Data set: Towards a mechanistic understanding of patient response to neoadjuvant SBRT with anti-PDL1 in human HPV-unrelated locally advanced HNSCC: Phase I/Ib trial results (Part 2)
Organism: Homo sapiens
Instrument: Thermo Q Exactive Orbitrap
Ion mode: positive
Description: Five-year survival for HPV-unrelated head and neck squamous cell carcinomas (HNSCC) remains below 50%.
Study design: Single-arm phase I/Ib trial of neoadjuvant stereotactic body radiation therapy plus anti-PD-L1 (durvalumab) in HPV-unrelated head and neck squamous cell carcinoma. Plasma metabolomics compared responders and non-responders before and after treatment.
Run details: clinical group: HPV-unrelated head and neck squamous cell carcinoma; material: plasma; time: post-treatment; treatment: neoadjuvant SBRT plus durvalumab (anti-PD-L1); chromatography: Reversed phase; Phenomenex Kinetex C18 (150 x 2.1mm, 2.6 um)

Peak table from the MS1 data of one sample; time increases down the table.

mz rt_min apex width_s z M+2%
106.000 2.87 2.0e3 3 - -
130.522 2.87 1.8e3 6 - -
258.980 2.87 1.4e3 4 - -
814.686 2.88 6.7e3 6 - -
746.604 2.88 4.1e3 11 - -
797.587 2.88 3.8e3 19 - -
774.540 2.88 2.7e3 20 - -
198.017 2.88 2.5e3 30 - -
814.629 2.88 2.1e3 11 - -
757.620 2.88 1.8e3 3 - -
186.986 2.89 1.9e3 12 - -
265.252 2.90 2.6e4 3 - -
247.241 2.90 9.0e3 2 - -
212.201 2.90 3.5e3 5 - -
224.988 2.90 3.5e3 12 - -
750.541 2.90 2.3e3 8 - -
720.589 2.90 1.8e3 6 - -
84.057 2.91 1.4e4 7 - -
91.006 2.91 5.8e3 14 - -
512.334 2.91 3.4e3 7 - -
240.232 2.91 2.1e3 4 - -
85.067 2.91 2.0e3 11 - -
725.556 2.92 2.9e4 20 - -
71.060 2.92 1.7e4 3 - -
216.981 2.92 1.6e4 33 - -
734.568 2.92 1.3e4 23 - -
209.013 2.92 6.0e3 39 - -
813.613 2.92 5.9e3 4 - -
754.535 2.92 5.9e3 11 - -
76.039 2.92 5.3e3 4 - -
85.076 2.92 4.0e3 4 - -
438.297 2.92 3.5e3 2 - -
216.986 2.92 2.5e3 21 - -
791.575 2.92 2.4e3 4 - -
880.477 2.92 2.0e3 7 - -
765.556 2.92 1.9e3 3 - -
178.159 2.92 1.6e3 7 - -
268.263 2.93 1.2e4 3 - -
140.991 2.93 3.8e3 38 - -
367.340 2.93 1.7e3 4 - -
129.958 2.93 1.7e3 7 - -
733.557 2.93 9.9e3 9 - -
743.575 2.93 4.0e3 8 - -
155.154 2.93 3.4e3 7 - -
818.603 2.93 3.2e3 13 - -
753.053 2.93 2.8e3 3 - -
81.045 2.94 1.3e5 2 - -
113.071 2.94 9.7e4 2 - -
140.082 2.94 9.4e4 4 - -
494.323 2.94 4.1e4 5 1 -
95.060 2.94 3.2e4 4 - -
163.098 2.94 2.8e4 4 - -
98.071 2.94 2.1e4 4 - -
179.093 2.94 1.9e4 3 - -
701.558 2.94 1.8e4 19 1 -
768.589 2.94 1.6e4 14 - -
796.525 2.94 1.1e4 4 1 -
152.082 2.94 1.1e4 5 - -
110.071 2.94 9.6e3 4 - -
516.305 2.94 9.6e3 7 1 -
120.055 2.94 8.8e3 6 - -
778.536 2.94 6.6e3 8 1 -
744.553 2.94 6.5e3 8 - -
730.593 2.94 5.7e3 23 - -
771.069 2.94 5.7e3 20 - -
132.032 2.94 5.6e3 3 - -
735.571 2.94 5.5e3 3 - -
773.587 2.94 5.5e3 4 - -
730.537 2.94 5.2e3 8 - -
798.597 2.94 3.5e3 17 - -
343.286 2.94 3.3e3 13 - -
137.082 2.94 3.1e3 4 - -
79.021 2.94 2.2e3 26 - -
755.067 2.94 2.0e3 6 - -
848.542 2.94 2.0e3 3 - -
94.052 2.94 1.8e3 5 - -
793.592 2.94 1.7e3 3 - -
796.582 2.95 7.3e3 34 - -
366.336 2.95 4.5e3 5 - -
120.025 2.95 4.4e3 16 - -
195.993 2.95 2.1e3 5 - -
226.180 2.96 7.9e3 4 - -
104.107 2.97 2.6e4 4 - -
336.326 2.97 2.4e3 3 - -
464.313 2.97 1.3e3 4 - -
103.050 2.98 3.7e3 41 - -
188.978 2.98 2.7e3 11 - -
134.530 2.98 1.7e3 4 - -
216.986 2.98 2.0e3 9 - -
148.935 2.98 2.0e3 9 - -
142.967 2.99 1.5e3 8 - -
225.138 3.00 1.4e3 5 - -
102.066 3.01 1.8e4 29 - -
672.525 3.01 1.7e4 3 - -
210.127 3.01 5.5e3 41 - -
570.354 3.01 4.0e3 4 - -
727.566 3.01 3.4e3 4 - -
774.596 3.01 2.7e3 6 - -
125.084 3.01 2.6e3 14 - -
172.103 3.01 2.4e3 3 - -
177.952 3.01 2.3e3 10 - -
132.102 3.01 2.3e3 11 - -
698.528 3.01 2.3e3 6 - -
228.232 3.01 2.1e3 4 - -
98.919 3.01 1.9e3 9 - -
227.154 3.01 1.6e3 5 - -
115.094 3.01 1.5e3 5 - -
130.086 3.02 3.1e3 9 - -
707.541 3.02 2.1e3 9 - -
185.988 3.02 2.0e3 15 - -
766.538 3.02 1.8e3 11 - -
863.513 3.02 1.8e3 6 - -
228.196 3.03 1.3e4 16 1 -
244.190 3.03 5.9e3 3 - -
469.387 3.03 4.7e3 3 - -
822.538 3.03 2.0e3 4 - -
767.542 3.03 1.8e3 7 - -
628.498 3.04 3.1e4 3 - -
633.454 3.04 6.5e3 2 - -
181.930 3.04 2.1e3 5 - -
228.958 3.04 1.7e3 6 - -
584.472 3.05 5.3e4 2 1 -
589.428 3.05 1.2e4 2 - -
765.556 3.05 2.1e3 8 - -
125.107 3.05 1.6e3 4 - -
96.922 3.05 5.3e3 11 - -
81.045 3.06 9.1e4 3 - -
540.446 3.06 4.9e4 2 1 -
121.974 3.06 2.9e4 13 - -
99.055 3.06 2.8e4 3 - -
163.098 3.06 1.8e4 4 - -
71.060 3.06 1.2e4 4 - -
138.066 3.06 1.1e4 3 - -
545.401 3.06 9.4e3 2 - -
140.904 3.06 4.8e3 4 - -
114.074 3.06 4.4e3 3 - -
100.011 3.06 3.7e3 3 - -
179.933 3.06 3.0e3 4 - -
807.067 3.06 2.7e3 8 - -
116.082 3.06 2.4e3 10 - -
86.060 3.06 2.3e3 6 - -
174.090 3.06 2.1e3 4 - -
752.522 3.06 1.4e3 5 - -
80.948 3.07 8.8e4 21 - -
140.082 3.07 5.7e4 3 1 -
496.420 3.07 4.7e4 3 1 -
82.945 3.07 2.7e4 15 - -
501.375 3.07 2.1e4 3 - -
102.067 3.07 1.1e4 2 - -
138.906 3.07 7.2e3 7 - -
124.050 3.07 6.7e3 3 - -
161.082 3.07 6.4e3 4 - -
137.082 3.07 3.4e3 3 - -
175.098 3.07 2.6e3 3 - -
334.310 3.07 2.3e3 5 - -
106.000 3.07 2.2e3 8 - -
818.565 3.07 2.1e3 7 - -
98.071 3.08 1.3e4 3 - -
87.055 3.08 4.1e3 7 - -
452.394 3.09 2.9e4 2 1 -
457.349 3.09 2.6e4 2 - -
123.971 3.09 1.0e4 11 - -
782.060 3.09 5.7e3 3 - -
753.053 3.09 3.6e3 7 - -
724.544 3.09 2.3e3 3 - -
820.580 3.09 2.1e3 10 - -
258.980 3.09 2.1e3 9 - -
225.138 3.09 1.8e3 7 - -
524.370 3.10 5.3e4 10 1 7
546.353 3.10 2.1e4 8 1 -
408.368 3.10 2.0e4 3 - -
756.553 3.10 2.0e4 19 1 -
413.323 3.10 1.8e4 2 - -
270.279 3.10 1.6e4 2 - -
766.572 3.10 1.4e4 5 - -
281.164 3.10 1.3e4 32 - -
726.560 3.10 1.2e4 27 - -
326.341 3.10 5.7e3 3 - -
754.563 3.10 4.8e3 3 - -
199.180 3.10 4.0e3 9 - -
742.062 3.10 3.6e3 3 - -
187.126 3.10 3.0e3 46 - -
163.001 3.10 2.9e3 9 - -
602.488 3.10 2.9e3 10 - -
296.294 3.10 2.4e3 5 - -
252.195 3.10 2.0e3 5 - -
148.987 3.10 2.0e3 8 - -
789.559 3.10 1.8e3 3 - -
856.582 3.10 1.6e3 4 - -
137.025 3.10 1.6e3 3 - -
99.092 3.10 1.4e3 3 - -
369.297 3.11 1.2e4 2 - -
364.342 3.11 1.1e4 2 - -
468.419 3.11 3.0e3 7 - -
65.019 3.11 2.7e3 16 - -
759.631 3.11 2.3e3 5 - -
87.092 3.11 2.3e3 9 - -
106.950 3.11 2.1e3 5 - -
550.628 3.11 2.1e3 11 - -
129.958 3.11 2.0e3 6 - -
